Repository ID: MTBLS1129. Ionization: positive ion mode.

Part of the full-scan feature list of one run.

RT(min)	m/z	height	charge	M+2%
10.59	666.483	3.0e4	1	-
10.59	783.072	3.0e4	-	-
10.59	261.130	2.0e4	-	-
10.59	305.157	1.6e4	-	-
10.59	524.275	1.1e4	-	-
10.59	854.564	1.0e4	-	-
10.59	620.432	7.8e3	-	-
10.59	866.516	7.8e3	-	-
10.59	523.855	5.7e3	-	-
10.60	349.184	3.1e4	1	-
10.60	830.565	2.0e4	-	-
10.60	721.476	2.0e4	-	-
10.60	816.585	1.9e4	1	-
10.60	749.518	1.6e4	-	-
10.60	709.582	1.4e4	-	-
10.60	761.083	1.4e4	-	-
10.60	818.595	1.3e4	-	-
10.60	437.237	1.2e4	-	-
10.60	896.542	1.1e4	-	-
10.60	309.088	1.1e4	-	-
10.60	858.590	9.3e3	-	-
10.60	856.576	8.4e3	-	-
10.60	784.866	7.7e3	-	-
10.60	239.966	3.1e4	-	-
10.60	344.877	2.9e4	-	-
10.60	842.521	2.6e4	1	-
10.60	836.615	2.4e4	1	29
10.60	764.549	2.1e4	1	-
10.60	791.562	2.0e4	2	-
10.60	288.920	1.2e4	-	-
10.60	257.939	1.0e4	-	-
10.60	820.616	1.0e4	-	-
10.60	910.512	1.0e4	-	-
10.60	762.478	4.7e3	-	-
10.61	391.776	3.5e4	2	-
10.61	720.582	3.4e4	-	-
10.61	319.195	3.3e4	1	-
10.61	773.615	3.1e4	-	-
10.61	751.050	2.9e4	1	-
10.61	464.747	2.5e4	2	-
10.61	321.210	2.5e4	-	-
10.61	380.270	2.4e4	2	-
10.61	771.613	2.3e4	-	-
10.61	763.608	2.2e4	-	-
10.61	463.741	2.1e4	2	-
10.61	424.776	2.1e4	-	-
10.61	776.557	2.1e4	-	-
10.61	750.043	2.1e4	-	-
10.61	716.519	1.8e4	-	-
10.61	381.741	1.8e4	2	-
10.61	702.541	1.8e4	-	-
10.61	689.558	1.7e4	-	-
10.61	748.529	1.7e4	-	-
10.61	793.064	1.7e4	1	-
10.61	764.057	1.7e4	1	-
10.61	198.940	1.6e4	-	-
10.61	383.787	1.5e4	2	-
10.61	404.787	1.4e4	2	-
10.61	605.550	1.3e4	-	-
10.61	477.757	1.3e4	-	-
10.61	385.277	1.2e4	-	-
10.61	753.543	1.2e4	-	-
10.61	405.789	1.2e4	2	-
10.61	522.393	1.1e4	-	-
10.61	425.310	1.1e4	-	-
10.61	422.228	1.1e4	-	-
10.61	386.761	1.1e4	-	-
10.61	476.313	1.1e4	-	-
10.61	410.763	1.0e4	-	-
10.61	772.058	1.0e4	-	-
10.61	490.815	1.0e4	-	-
10.61	331.842	1.0e4	-	-
10.61	723.049	9.7e3	-	-
10.61	395.757	9.6e3	-	-
10.61	425.784	9.5e3	-	-
10.61	394.748	9.4e3	2	-
10.61	372.777	9.3e3	-	-
10.61	426.821	9.0e3	2	-
10.61	361.270	8.4e3	-	-
10.61	786.074	8.3e3	-	-
10.61	316.720	8.0e3	-	-
10.61	339.220	8.0e3	-	-
10.61	738.531	7.5e3	-	-
10.61	401.763	7.4e3	-	-
10.61	464.349	7.3e3	-	-
10.61	729.585	7.2e3	-	-
10.61	806.089	6.8e3	-	-
10.61	692.560	6.7e3	-	-
10.61	346.259	6.7e3	-	-
10.61	216.950	6.4e3	-	-
10.61	760.056	6.4e3	-	-
10.61	758.031	6.4e3	-	-
10.61	717.587	6.1e3	-	-
10.61	476.747	6.0e3	-	-
10.61	199.950	5.9e3	-	-
10.61	763.049	5.9e3	-	-
10.61	450.733	5.8e3	-	-
10.61	784.068	5.8e3	-	-
10.61	583.511	5.5e3	-	-
10.61	492.347	5.3e3	-	-
10.61	743.048	5.3e3	-	-
10.61	223.990	5.2e3	-	-
10.61	599.499	4.3e3	-	-
10.61	611.538	4.3e3	-	-
10.61	343.287	2.6e4	2	-
10.61	603.531	2.4e4	1	-
10.61	502.327	1.7e4	1	-
10.61	700.526	1.7e4	-	-
10.61	575.502	1.6e4	1	-
10.61	577.518	1.5e4	1	-
10.61	548.405	1.4e4	-	-
10.61	472.732	1.3e4	-	-
10.61	242.913	1.2e4	-	-
10.61	364.259	1.1e4	-	-
10.61	627.535	1.1e4	1	-
10.61	370.749	7.5e3	-	-
10.61	846.499	6.5e3	-	-
10.61	486.747	5.2e3	-	-
10.61	788.043	5.2e3	-	-
10.61	602.521	5.1e3	-	-
10.61	360.222	4.8e3	-	-
10.61	625.518	4.6e3	-	-
10.61	369.740	4.2e3	-	-
10.61	434.806	4.1e3	2	-
10.61	526.297	3.8e3	-	-
10.62	379.251	2.4e4	2	-
10.62	407.756	2.4e4	2	-
10.62	100.957	1.7e4	-	-
10.62	335.165	1.5e4	1	-
10.62	421.226	1.5e4	2	-
10.62	143.981	1.2e4	-	-
10.62	471.722	1.1e4	2	-
10.62	370.247	9.5e3	-	-
10.62	926.489	8.0e3	-	-
10.62	378.209	7.3e3	-	-
10.62	803.501	6.7e3	-	-
10.62	417.846	6.2e3	-	-
10.62	485.742	6.0e3	2	-
10.62	306.892	5.0e3	-	-
10.62	300.892	4.4e3	-	-
10.62	270.922	4.3e3	-	-
10.62	458.715	4.2e3	-	-
10.62	433.806	4.0e3	-	-
10.62	406.748	2.1e4	2	-
10.62	420.763	1.3e4	-	-
10.62	140.990	1.0e4	-	-
10.62	289.888	9.8e3	-	-
10.62	299.886	8.7e3	-	-
10.62	370.354	7.6e3	-	-
10.62	393.742	7.2e3	2	-
10.62	480.225	6.9e3	2	-
10.62	860.507	6.6e3	-	-
10.62	481.235	5.3e3	-	-
10.62	388.256	5.0e3	-	-
10.62	484.730	4.2e3	-	-
10.63	167.984	8.9e3	-	-
10.63	466.217	6.2e3	2	-
10.63	419.757	6.1e3	-	-
10.63	434.306	5.6e3	-	-
10.63	955.421	5.2e3	-	-
10.63	481.724	4.4e3	-	-
10.63	925.406	4.3e3	-	-
10.63	165.986	3.5e4	-	-
10.63	241.884	2.6e4	-	-
10.63	124.957	1.8e4	-	-
10.63	303.884	1.2e4	-	-
10.63	953.423	9.9e3	-	-
10.63	943.398	8.9e3	-	-
10.63	135.992	8.1e3	-	-
10.63	951.422	6.6e3	-	-
10.63	286.892	5.9e3	-	-
10.63	479.722	4.8e3	-	-
10.63	945.404	4.4e3	-	-
10.63	189.114	4.3e3	-	-
10.63	94.965	4.2e3	-	-
10.63	467.716	3.8e3	-	-
10.64	174.954	2.8e4	-	-
10.64	142.976	2.1e4	-	-
10.64	277.860	2.0e4	-	-
10.64	133.927	1.4e4	-	-
10.64	261.891	1.3e4	-	-
10.64	279.859	9.9e3	-	-
10.64	122.963	9.8e3	-	-
10.64	91.505	9.0e3	-	-
10.64	108.961	7.1e3	-	-
10.64	254.915	6.8e3	-	-
10.64	225.911	6.7e3	-	-
10.64	213.889	4.6e3	-	-
10.64	149.081	4.6e3	-	-
10.64	296.859	4.5e3	-	-
10.64	245.914	4.1e3	-	-
10.64	90.507	2.5e4	-	-
10.64	278.894	9.2e3	-	-
10.64	256.941	7.3e3	-	-
10.64	186.957	6.7e3	-	-
10.64	99.512	6.6e3	-	-
10.64	156.986	6.6e3	-	-
10.64	294.862	6.2e3	-	-
10.64	295.868	5.0e3	-	-
10.64	265.900	4.8e3	-	-
10.64	359.817	4.1e3	-	-
10.64	117.959	4.0e3	-	-
10.64	147.971	3.9e3	-	-
10.65	111.983	2.8e4	-	-
10.65	247.167	1.4e4	1	-
10.65	127.967	1.1e4	-	-
10.65	149.956	8.0e3	-	-
10.65	136.463	7.6e3	-	-
10.65	155.975	7.5e3	-	-
10.65	163.098	6.7e3	-	-
10.65	165.113	6.7e3	-	-
10.65	294.866	6.1e3	-	-
10.65	148.087	4.6e3	-	-
10.65	88.509	4.6e3	-	-
10.65	304.893	4.5e3	-	-
10.66	276.895	2.7e4	-	-
10.66	68.994	1.9e4	-	-
10.66	126.970	1.5e4	-	-
10.66	98.513	1.4e4	-	-
10.66	125.082	8.0e3	-	-
10.66	408.786	6.8e3	-	-
10.66	127.457	5.1e3	-	-
10.66	195.992	4.8e3	-	-
10.66	115.978	1.7e4	-	-
10.66	90.008	6.8e3	-	-
10.66	265.903	5.0e3	-	-
10.66	376.822	4.3e3	-	-
10.66	262.919	3.9e3	-	-
10.67	275.888	1.8e4	-	-
10.67	112.956	1.7e4	-	-
10.67	279.092	5.7e3	-	-
10.67	61.008	5.1e3	-	-
10.67	72.937	5.1e3	-	-
10.67	82.014	4.1e3	-	-
10.67	184.984	4.1e3	-	-
10.68	81.521	1.7e4	-	-
10.68	392.815	1.5e4	-	-
10.68	176.971	1.3e4	-	-
10.68	118.065	9.7e3	-	-
10.68	244.946	5.2e3	-	-
10.69	208.943	1.6e4	-	-
10.69	129.067	8.9e3	-	-
10.69	388.842	4.9e3	-	-
10.69	171.992	1.9e4	-	-
10.69	237.907	5.5e3	-	-
10.69	257.936	4.9e3	-	-
10.70	219.899	2.7e4	-	-
10.70	236.939	6.7e3	-	-
10.70	243.922	4.7e3	-	-
10.70	365.828	4.1e3	-	-
10.70	260.925	2.3e4	-	-
10.71	167.012	1.6e4	-	-
10.71	363.788	1.0e4	-	-
10.72	347.817	2.8e4	-	-
10.72	297.875	6.6e3	-	-
10.72	148.976	5.2e3	-	-
10.72	404.814	3.9e3	-	-
10.73	248.900	1.7e4	-	-
10.73	231.898	8.9e3	-	-
10.73	114.074	2.9e4	-	-
10.73	246.861	1.6e4	-	-
10.73	285.892	7.9e3	-	-
10.74	320.829	6.2e3	-	-
10.75	348.825	5.3e3	-	-
10.75	264.873	4.9e3	-	-
10.75	305.899	7.3e3	-	-
10.76	175.535	4.2e3	-	-
10.77	259.895	2.8e4	-	-
10.78	131.972	8.6e3	-	-
10.79	155.991	7.0e3	-	-
10.80	318.898	6.3e3	-	-
10.81	199.976	4.8e3	-	-
10.82	334.871	6.7e3	-	-
10.84	218.977	4.4e3	-	-
10.84	152.995	6.1e3	-	-
10.85	247.894	5.5e3	-	-
10.87	236.942	6.0e3	-	-
10.93	261.898	3.9e3	-	-
10.96	234.946	4.6e3	-	-
10.99	336.909	5.0e3	-	-
11.00	218.974	6.2e3	-	-
11.00	316.055	2.4e4	-	-
11.00	88.954	1.8e4	-	-
11.00	198.941	1.4e4	-	-
11.00	194.154	1.1e4	-	-
11.00	77.040	9.2e3	-	-
11.00	350.834	6.7e3	-	-
11.00	100.114	6.1e3	-	-
11.00	368.845	5.5e3	-	-
11.01	200.995	2.3e4	-	-
11.01	217.997	4.3e3	-	-
11.02	219.896	5.1e3	-	-
11.02	248.900	4.4e3	-	-
11.14	236.939	5.5e3	-	-
11.16	195.959	6.7e3	-	-
11.17	279.907	4.7e3	-	-
11.19	236.939	6.1e3	-	-
11.22	273.951	1.8e4	-	-
11.23	219.899	4.1e3	-	-
11.23	236.942	5.8e3	-	-
11.29	219.005	4.9e3	-	-
11.29	279.910	4.6e3	-	-
11.30	236.073	2.4e4	-	-
11.33	236.939	5.5e3	-	-
11.37	236.070	2.5e4	-	-
11.38	219.005	5.1e3	-	-
11.42	279.907	4.3e3	-	-
11.43	273.951	2.1e4	-	-
11.46	257.975	8.5e3	-	-
11.49	236.942	4.8e3	-	-
11.50	316.055	3.1e4	-	-
11.50	88.954	2.1e4	-	-
11.50	77.039	1.4e4	-	-
11.50	198.941	1.3e4	-	-
11.50	231.908	6.7e3	-	-
11.50	368.846	6.2e3	-	-
11.50	491.828	6.0e3	-	-
11.50	100.113	5.9e3	-	-
11.50	280.095	5.6e3	-	-
11.50	428.003	4.3e3	-	-
11.51	257.979	8.5e3	-	-
11.55	255.942	8.1e3	-	-
11.55	236.939	4.6e3	-	-
11.60	255.945	8.4e3	-	-
11.60	279.907	4.0e3	-	-
11.62	257.979	9.1e3	-	-
11.62	273.951	2.3e4	-	-
11.63	273.955	2.3e4	-	-
11.65	255.945	8.1e3	-	-
11.68	194.151	4.4e3	-	-
11.70	273.955	2.4e4	-	-
11.74	257.979	1.0e4	-	-
11.82	257.979	9.9e3	-	-
11.84	236.939	4.0e3	-	-
11.90	257.979	1.1e4	-	-
11.92	255.942	8.0e3	-	-
11.93	279.096	4.6e3	-	-
11.95	257.975	1.0e4	-	-
